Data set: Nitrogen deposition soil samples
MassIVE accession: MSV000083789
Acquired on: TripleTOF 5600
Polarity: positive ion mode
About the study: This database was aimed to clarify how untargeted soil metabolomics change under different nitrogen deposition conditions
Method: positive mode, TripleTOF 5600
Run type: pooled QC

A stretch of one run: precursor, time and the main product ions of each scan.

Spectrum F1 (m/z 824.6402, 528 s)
95.085 56
177.161 77
247.250 91
265.257 117
282.281 999
405.300 116
465.335 495
483.341 253
525.351 99
543.364 101

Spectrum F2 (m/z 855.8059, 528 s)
293.261 56
293.769 45
395.399 104
413.402 133
433.900 530
434.404 286
442.914 41
443.406 124
574.529 999
575.031 626

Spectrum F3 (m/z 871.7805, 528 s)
302.265 199
308.737 201
309.236 802
309.747 139
433.913 224
434.406 179
449.376 182
449.867 999
574.551 189
590.498 607

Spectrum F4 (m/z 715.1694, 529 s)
182.087 61
293.265 376
293.760 78
304.263 911
433.235 126
433.902 442
574.537 999
575.026 454
679.597 79
697.434 280

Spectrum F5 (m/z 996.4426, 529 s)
282.278 27
433.901 341
442.889 57
443.419 45
574.532 999
575.037 521
575.069 26
697.475 107
715.178 86

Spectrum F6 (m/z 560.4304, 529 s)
149.022 999
165.130 86
205.089 360
251.175 80
251.194 120
265.251 82
279.156 351
304.262 88
465.323 72
465.357 145

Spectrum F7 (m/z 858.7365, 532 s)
97.102 49
111.118 46
125.132 28
305.324 27
361.383 165
379.395 746
397.402 93
415.417 999
577.458 233
577.492 26

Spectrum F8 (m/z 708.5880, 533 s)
69.074 91
282.280 70
303.187 73
381.323 153
409.307 999
409.384 63
410.312 85
427.317 882
427.372 130
673.456 81

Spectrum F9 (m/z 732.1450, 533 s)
282.278 470
309.746 246
338.199 241
339.204 999
340.220 226
450.866 167
450.882 167
451.324 762
591.526 575
619.478 174

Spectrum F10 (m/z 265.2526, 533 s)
55.056 800
67.055 717
69.070 929
79.056 512
81.070 999
83.087 785
95.085 790
97.100 537
135.116 597
265.250 981

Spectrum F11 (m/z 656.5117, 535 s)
80.053 451
133.067 358
282.280 651
338.188 332
339.200 999
375.292 400
379.391 453
603.450 761
621.460 483
638.427 522

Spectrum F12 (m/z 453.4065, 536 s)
67.055 101
80.050 74
95.086 134
109.102 356
111.081 29
123.113 122
155.102 660
172.133 999

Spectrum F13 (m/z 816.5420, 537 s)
107.050 152
157.124 171
163.077 509
189.090 217
282.282 212
313.237 279
439.357 264
469.363 182
535.323 340
781.546 999

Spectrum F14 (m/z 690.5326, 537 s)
125.135 68
282.281 127
339.285 75
391.300 356
391.361 126
409.200 364
409.285 88
409.309 999
637.552 264
672.555 105

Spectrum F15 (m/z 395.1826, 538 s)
69.074 663
79.058 278
83.088 214
114.092 999
157.107 221
171.120 256
293.219 335
307.252 206
359.379 223
377.326 992

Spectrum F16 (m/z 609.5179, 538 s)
95.086 350
147.117 508
198.170 337
214.177 438
279.237 600
280.260 999
296.254 360
328.338 434
329.016 326
355.064 451

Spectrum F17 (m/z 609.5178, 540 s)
83.086 170
123.115 220
133.109 245
149.130 167
280.263 999
283.282 168
296.252 426
327.066 180
328.081 179
355.059 467

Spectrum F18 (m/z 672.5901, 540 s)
117.071 203
131.085 98
149.023 118
282.279 262
313.270 172
337.282 138
355.297 999
373.318 125
391.302 192
619.489 241

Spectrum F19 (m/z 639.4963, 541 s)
150.137 45
247.242 87
248.245 92
265.249 126
266.258 96
282.280 999
283.282 785
586.444 45
604.447 61
639.496 258

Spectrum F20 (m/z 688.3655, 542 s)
105.070 785
285.168 260
403.215 200
413.212 195
431.224 615
549.271 273
551.285 562
652.584 594
671.337 999
688.364 394

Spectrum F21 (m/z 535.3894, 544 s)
67.054 130
80.053 745
95.090 310
107.087 247
163.075 203
281.054 999
517.365 361

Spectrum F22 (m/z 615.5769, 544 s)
109.102 372
247.240 224
270.291 313
273.275 511
282.284 359
291.275 974
308.296 999
319.283 340
334.303 348
562.485 451

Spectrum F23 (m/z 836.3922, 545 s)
193.123 33
293.017 42
447.113 84
558.212 64
559.200 557
565.373 49
751.306 74
769.325 327
787.338 671
836.394 999

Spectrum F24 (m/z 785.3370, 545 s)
181.129 199
291.012 185
319.234 247
557.214 999
750.516 379
750.575 379
767.291 219
767.322 328
767.513 273
785.333 166

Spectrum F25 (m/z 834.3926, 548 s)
291.015 92
384.326 118
445.115 90
557.199 416
767.332 252
785.307 126
785.339 350
785.380 129
799.566 86
834.385 999

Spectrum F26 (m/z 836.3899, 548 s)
181.127 52
265.184 47
363.252 47
558.207 79
559.196 403
769.326 175
783.574 70
787.329 485
801.568 62
836.389 999

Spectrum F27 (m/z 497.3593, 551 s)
95.089 170
107.052 180
107.084 90
123.123 97
140.068 155
147.077 141
168.066 619
462.363 312
479.379 318
497.354 999

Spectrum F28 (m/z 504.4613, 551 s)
46.068 35
80.048 138
81.072 138
95.081 100
375.157 99
451.449 218
469.348 999
469.378 333

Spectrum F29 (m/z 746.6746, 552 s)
355.300 49
384.326 389
401.353 333
665.595 999
666.599 61
683.606 217
701.617 466
746.671 65

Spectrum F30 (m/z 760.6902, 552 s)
355.295 38
367.296 28
384.325 336
401.352 353
665.596 999
666.603 30
683.608 204
701.618 550
760.691 72

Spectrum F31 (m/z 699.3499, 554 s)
100.114 135
364.357 481
381.382 999
382.316 96
384.323 165
399.342 90
645.626 754
663.567 296
663.603 116
681.591 262

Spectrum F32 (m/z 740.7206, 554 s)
100.112 48
364.358 66
381.384 352
627.606 49
645.626 999
663.614 61
663.648 243
681.645 823
726.607 115
726.633 34

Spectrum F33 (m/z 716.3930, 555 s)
119.085 562
133.063 117
285.173 251
563.279 192
663.572 470
666.404 175
681.578 194
698.574 215
699.368 999
699.599 143

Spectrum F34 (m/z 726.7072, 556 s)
100.113 27
364.359 73
381.384 303
645.627 999
646.631 23
663.634 285
681.647 751
682.654 23

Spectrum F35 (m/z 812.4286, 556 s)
384.335 209
385.330 130
405.145 179
437.168 295
535.257 120
549.270 249
745.373 345
763.377 680
777.600 160
812.435 999

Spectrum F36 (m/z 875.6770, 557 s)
195.037 149
381.382 132
411.359 280
412.367 413
430.379 108
592.420 161
645.630 802
663.628 311
681.645 999
857.597 138

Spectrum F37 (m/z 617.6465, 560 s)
95.090 87
306.287 188
308.290 84
321.293 107
332.276 109
332.296 336
333.294 999
334.301 339
581.485 317
599.516 176

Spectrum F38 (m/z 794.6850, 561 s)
109.102 30
135.117 38
229.143 58
275.278 70
284.294 999
293.282 72
310.311 146
313.273 56
467.372 188
485.374 78

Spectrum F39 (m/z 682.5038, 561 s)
100.112 40
310.311 41
364.358 49
365.360 45
373.184 27
381.385 110
382.388 284
646.630 999
664.641 268

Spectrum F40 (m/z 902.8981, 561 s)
284.295 341
293.284 80
310.311 999
381.395 47
382.389 220
593.589 125
593.607 92
619.615 187
646.607 67
646.632 67

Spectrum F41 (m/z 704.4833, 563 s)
356.300 110
384.323 440
385.329 725
386.337 296
387.333 124
395.178 218
402.360 196
666.612 184
668.596 999
686.623 233

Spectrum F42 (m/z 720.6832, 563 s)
384.327 113
385.329 206
386.335 197
402.355 202
411.382 209
667.597 999
685.599 91
685.625 120
703.618 481
704.627 276

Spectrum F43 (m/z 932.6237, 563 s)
259.171 999
310.318 169
311.317 148
841.525 400
859.505 246
879.593 142
897.575 270
897.606 144
915.570 182
915.627 472

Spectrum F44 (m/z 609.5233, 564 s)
81.074 235
95.091 329
149.089 229
155.108 303
172.136 468
280.271 283
411.374 456
423.364 999
591.479 274
609.515 556

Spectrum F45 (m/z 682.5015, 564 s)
245.187 61
310.310 51
364.357 62
365.357 64
381.384 140
382.388 238
552.438 45
646.631 999
664.641 256
665.519 142

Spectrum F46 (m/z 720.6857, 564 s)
384.324 123
385.326 235
386.325 112
401.353 76
402.354 118
403.354 155
411.383 136
667.602 999
685.613 161
703.621 365

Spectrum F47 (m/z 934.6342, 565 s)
415.175 136
471.236 152
527.303 315
581.237 143
637.296 150
693.360 305
731.404 171
749.427 460
805.480 131
934.634 999

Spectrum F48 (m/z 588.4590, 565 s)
149.024 999
181.087 95
205.084 391
251.186 225
279.086 148
279.164 679
355.343 100
493.385 295
552.485 83
571.415 381

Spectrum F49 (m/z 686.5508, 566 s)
339.296 120
377.292 168
384.320 122
387.338 321
401.356 169
402.354 164
493.381 203
533.422 177
651.478 123
668.614 999

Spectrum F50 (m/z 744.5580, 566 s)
245.185 408
358.282 158
421.346 280
552.432 168
665.517 999
691.499 188
708.590 238
709.513 254
709.538 222
744.563 713

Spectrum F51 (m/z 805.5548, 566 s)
310.307 113
393.348 256
415.264 66
477.384 281
496.445 646
496.531 287
496.552 610
496.566 287
769.542 357
805.551 999

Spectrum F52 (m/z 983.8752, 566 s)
105.070 12
384.323 173
401.351 158
665.581 301
665.606 211
683.577 123
947.868 36
965.844 164
965.873 265
983.874 999

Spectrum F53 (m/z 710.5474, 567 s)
245.188 69
310.309 90
383.334 67
401.341 999
665.513 35
674.667 34
675.549 34
692.574 48
693.537 102
710.548 146

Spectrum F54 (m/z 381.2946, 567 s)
94.068 222
136.113 179
162.089 117
213.099 492
213.115 134
255.150 755
297.196 999
339.245 506
339.264 169
363.342 117

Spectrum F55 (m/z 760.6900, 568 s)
384.325 283
401.342 100
401.361 195
451.325 82
451.406 101
665.604 999
683.586 108
701.610 359
701.632 228
725.541 98

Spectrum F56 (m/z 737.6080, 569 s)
384.325 439
401.350 230
409.315 196
410.362 125
412.364 597
427.356 993
428.359 999
693.617 116
693.629 105
737.612 155

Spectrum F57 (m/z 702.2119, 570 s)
355.070 103
371.100 57
384.327 199
385.329 312
401.352 107
402.356 416
429.088 57
665.596 76
666.599 999
684.611 185

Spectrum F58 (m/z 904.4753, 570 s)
443.305 92
460.333 469
541.268 148
542.259 999
574.279 156
689.332 347
751.629 716
872.429 278
872.456 284
904.478 671

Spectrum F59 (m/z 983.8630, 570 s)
384.325 216
401.352 206
460.337 53
542.268 45
665.591 871
683.611 140
947.830 53
947.857 94
965.864 213
983.875 999

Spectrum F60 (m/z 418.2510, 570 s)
55.061 243
101.060 330
111.044 365
129.054 785
133.104 168
201.110 745
383.203 285
383.341 999
401.220 766
401.326 292

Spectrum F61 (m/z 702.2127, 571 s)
355.069 57
356.302 45
371.103 46
384.326 226
385.330 336
401.354 179
402.355 290
665.595 94
666.599 999
684.611 204

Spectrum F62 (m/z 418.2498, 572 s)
101.065 347
111.045 483
129.052 456
183.099 415
201.113 571
243.171 359
271.206 253
383.310 300
383.339 563
401.214 999

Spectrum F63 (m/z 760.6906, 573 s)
355.294 73
384.325 488
401.356 320
665.532 21
665.598 999
683.600 303
689.600 32
701.621 505
725.526 22

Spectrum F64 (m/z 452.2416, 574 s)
73.029 27
80.051 999
83.089 85
95.085 30
133.069 216
163.078 80
165.164 40
189.130 43
435.334 195
435.347 65

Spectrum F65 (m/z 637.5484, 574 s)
177.055 495
178.060 369
179.061 205
200.170 217
355.372 469
381.382 299
449.367 406
619.428 475
619.463 286
619.618 999

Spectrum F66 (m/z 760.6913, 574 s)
131.086 24
355.300 118
367.294 66
384.326 550
401.350 411
665.596 999
666.599 32
683.616 177
701.618 511

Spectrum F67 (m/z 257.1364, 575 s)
57.074 698
81.073 208
95.084 900
117.110 999

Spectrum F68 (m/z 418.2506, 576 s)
46.069 158
83.051 89
101.058 209
111.045 296
129.055 277
201.110 999
311.151 86
339.339 405
383.316 335
401.221 392

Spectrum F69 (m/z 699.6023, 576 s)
382.306 183
384.326 392
399.331 234
401.349 208
663.547 165
663.571 777
663.611 130
663.641 69
681.598 999
699.593 723

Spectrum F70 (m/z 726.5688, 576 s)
381.386 273
439.377 61
645.625 999
663.634 249
663.662 69
672.552 80
681.637 873
690.584 65
708.558 88
709.562 99

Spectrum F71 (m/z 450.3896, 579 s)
105.069 79
107.050 153
119.087 84
133.066 999
135.079 90
147.079 645
165.091 116
181.087 484
223.130 96
433.232 107

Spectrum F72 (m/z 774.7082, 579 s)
74.098 221
384.325 197
395.331 143
665.587 204
693.631 999
701.597 247
721.555 270
739.522 234
739.593 234
774.698 778

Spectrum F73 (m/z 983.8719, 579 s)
384.328 187
384.342 78
401.354 176
665.597 999
666.608 56
683.598 85
947.881 50
965.873 90
966.831 45
983.878 793

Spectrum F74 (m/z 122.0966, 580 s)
53.041 69
77.039 348
79.055 488
80.051 46
81.070 43
92.049 46
106.064 355
107.072 182
120.079 132
122.095 999

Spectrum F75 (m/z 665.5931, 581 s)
217.153 93
381.383 144
383.405 147
384.324 303
401.347 136
449.368 80
566.436 73
630.471 92
647.642 999
665.592 497

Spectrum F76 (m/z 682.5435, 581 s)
217.155 49
364.362 44
365.362 60
381.384 118
382.388 232
449.370 41
493.393 43
646.630 999
664.640 303
665.520 155

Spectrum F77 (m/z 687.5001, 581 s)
386.344 84
387.352 63
403.372 75
404.371 86
588.429 73
634.530 72
669.552 64
669.588 78
669.621 216
687.495 999

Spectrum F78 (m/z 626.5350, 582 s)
69.073 105
91.057 481
123.116 420
251.206 999
534.569 291
534.589 291

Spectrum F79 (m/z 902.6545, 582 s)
125.098 168
143.106 152
267.195 226
285.210 139
299.217 182
441.323 138
583.416 91
583.441 137
885.617 358
902.643 999

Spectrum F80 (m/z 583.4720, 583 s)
95.087 79
121.099 59
187.141 50
200.149 51
397.367 55
423.360 999
530.451 84
548.496 170
565.456 108
565.482 151

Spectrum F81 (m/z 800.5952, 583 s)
125.098 138
384.323 260
401.351 207
461.323 512
665.596 999
701.612 480
747.545 141
765.630 143
782.566 172
800.593 838

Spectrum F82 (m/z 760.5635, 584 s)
355.293 24
384.326 425
401.352 315
665.593 999
683.609 208
701.617 603
725.517 25
742.560 33
742.604 25
760.565 71

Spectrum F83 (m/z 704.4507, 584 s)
80.051 216
105.069 106
385.325 219
386.333 216
404.360 107
619.482 181
625.401 162
668.606 999
669.620 173
686.610 124

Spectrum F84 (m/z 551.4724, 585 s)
83.084 61
93.070 86
109.098 70
133.063 205
153.128 82
163.075 170
270.243 999
282.284 56
288.193 151
534.454 103

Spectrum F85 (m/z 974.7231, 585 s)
347.257 642
655.439 413
755.647 380
859.685 710
877.652 410
877.673 474
877.711 547
903.740 416
921.722 490
957.642 999

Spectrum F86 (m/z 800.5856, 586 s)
355.296 131
384.329 636
401.351 166
445.371 151
461.328 529
665.601 356
715.504 135
733.514 128
733.537 141
800.576 999

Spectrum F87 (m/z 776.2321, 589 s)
281.051 461
297.081 163
341.019 481
355.071 999
371.101 619
429.090 480
445.121 428
503.102 271
519.138 163
776.229 410

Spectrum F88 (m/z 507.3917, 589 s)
94.066 89
195.035 168
220.169 999
262.218 593
297.196 73
304.263 986
381.279 55
381.299 97
465.352 122
507.397 554

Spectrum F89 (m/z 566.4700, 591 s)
149.132 140
161.098 48
163.072 292
237.150 59
395.174 152
507.396 344
531.471 176
548.468 179
548.503 89
566.468 999

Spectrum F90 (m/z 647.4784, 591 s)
275.276 39
310.320 44
312.332 312
313.328 318
313.351 45
338.337 74
479.246 48
535.291 79
612.442 62
647.488 999

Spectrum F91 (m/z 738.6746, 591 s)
86.097 159
245.186 485
312.326 903
421.387 121
427.356 999
449.372 307
467.379 123
580.463 238
580.500 122
693.549 780

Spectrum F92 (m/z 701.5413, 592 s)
105.071 22
117.070 21
131.087 23
355.300 64
367.303 27
384.327 474
401.354 424
665.596 999
683.608 237

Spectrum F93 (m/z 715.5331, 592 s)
355.312 27
367.293 45
384.306 27
384.330 149
401.356 35
489.368 32
602.448 110
665.603 44
685.527 44
715.534 999

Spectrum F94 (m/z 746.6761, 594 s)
355.298 83
367.300 69
384.326 622
401.351 362
665.599 999
683.604 195
693.634 67
701.614 513
729.649 49
746.667 48

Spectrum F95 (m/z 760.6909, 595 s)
384.325 411
401.350 334
665.599 999
683.607 171
683.636 53
701.617 539
707.572 48
742.605 21
760.691 176

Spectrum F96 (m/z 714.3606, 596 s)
163.074 163
386.345 462
552.514 176
554.490 201
660.600 234
678.602 707
679.539 362
696.611 999
697.581 155
714.363 228

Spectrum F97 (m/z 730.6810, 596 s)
384.329 299
386.338 243
401.361 200
403.366 169
550.481 192
667.610 999
685.617 208
694.598 217
694.636 497
712.639 197

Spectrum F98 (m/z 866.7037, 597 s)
235.207 31
253.216 24
579.463 999
579.535 22
831.643 36
831.696 44
848.544 27
849.511 54
849.674 63
866.710 480

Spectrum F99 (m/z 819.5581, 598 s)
275.172 42
384.337 62
386.342 137
409.265 26
445.285 54
766.570 70
801.537 189
801.578 144
801.688 18
819.553 999

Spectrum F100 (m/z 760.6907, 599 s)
131.085 43
355.301 97
367.291 34
384.325 524
401.354 286
665.600 999
666.596 32
683.606 215
701.591 44
701.623 406

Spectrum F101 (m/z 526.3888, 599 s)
80.051 999
109.104 74
147.088 43
161.131 90
473.426 77
473.489 116
491.477 315
526.392 122

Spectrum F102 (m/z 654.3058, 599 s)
105.069 118
107.048 153
133.066 210
163.072 319
189.096 270
325.142 232
545.253 95
601.468 133
636.564 137
654.310 999

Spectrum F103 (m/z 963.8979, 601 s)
100.112 53
645.624 999
645.669 195
663.618 152
663.645 198
663.670 46
927.879 54
927.905 180
945.863 308
945.902 181

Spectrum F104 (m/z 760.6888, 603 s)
384.328 524
401.351 408
499.385 46
665.593 999
666.588 48
683.583 86
683.605 222
701.612 728
707.556 42
760.695 144

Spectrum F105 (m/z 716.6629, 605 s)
358.309 253
375.339 204
384.328 261
401.353 157
639.577 999
657.588 325
663.585 87
681.565 77
681.609 50
716.659 233

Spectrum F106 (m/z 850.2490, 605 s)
267.001 113
281.050 261
297.082 88
341.019 146
355.071 999
371.102 447
429.088 264
445.122 297
815.214 132
850.246 446

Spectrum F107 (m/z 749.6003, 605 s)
135.119 117
333.252 184
386.328 297
668.606 999
677.562 262
678.513 350
695.601 89
704.624 490
731.528 273
749.608 690

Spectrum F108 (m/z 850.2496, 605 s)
266.999 150
281.051 265
341.020 323
355.070 999
371.101 568
429.091 330
445.122 335
503.110 93
815.209 172
850.241 509

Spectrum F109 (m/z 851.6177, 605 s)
195.036 642
281.052 152
341.019 270
355.070 519
356.069 324
357.069 294
371.099 195
429.090 172
639.587 220
851.611 999

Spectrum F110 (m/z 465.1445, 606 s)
147.067 294
148.069 258
324.994 382
341.012 235
343.006 235
344.013 999
429.359 395
430.364 417
432.085 352
448.115 403

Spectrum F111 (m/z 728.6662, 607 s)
131.088 59
367.288 71
384.328 626
401.360 315
665.566 101
665.596 999
683.608 489
692.585 79
693.583 113
728.665 128

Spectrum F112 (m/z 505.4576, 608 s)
97.101 33
487.428 247
487.441 198
505.452 999

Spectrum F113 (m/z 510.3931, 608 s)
80.056 346
107.050 350
133.066 999
145.063 755
163.076 828
181.089 358
262.251 313
369.148 279
431.337 602
431.366 954

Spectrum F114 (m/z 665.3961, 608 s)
100.112 49
364.354 53
366.371 57
381.369 57
381.388 163
383.397 196
384.326 268
401.350 161
597.400 161
647.642 999

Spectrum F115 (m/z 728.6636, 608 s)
384.323 412
401.350 349
647.634 64
665.595 999
674.599 32
683.596 329
692.626 30
705.591 511
710.595 49
728.661 27

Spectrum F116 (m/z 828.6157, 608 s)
407.319 117
425.304 80
443.322 127
461.327 691
743.545 312
761.533 155
761.555 68
761.575 68
793.596 40
828.620 999

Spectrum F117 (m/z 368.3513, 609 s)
44.053 126
59.050 29
70.071 21
99.045 25
101.060 229
282.315 999
326.331 366

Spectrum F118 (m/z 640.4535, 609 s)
358.307 42
359.316 51
587.513 42
604.548 103
605.449 36
605.512 79
622.530 43
622.576 126
622.621 179
640.447 999
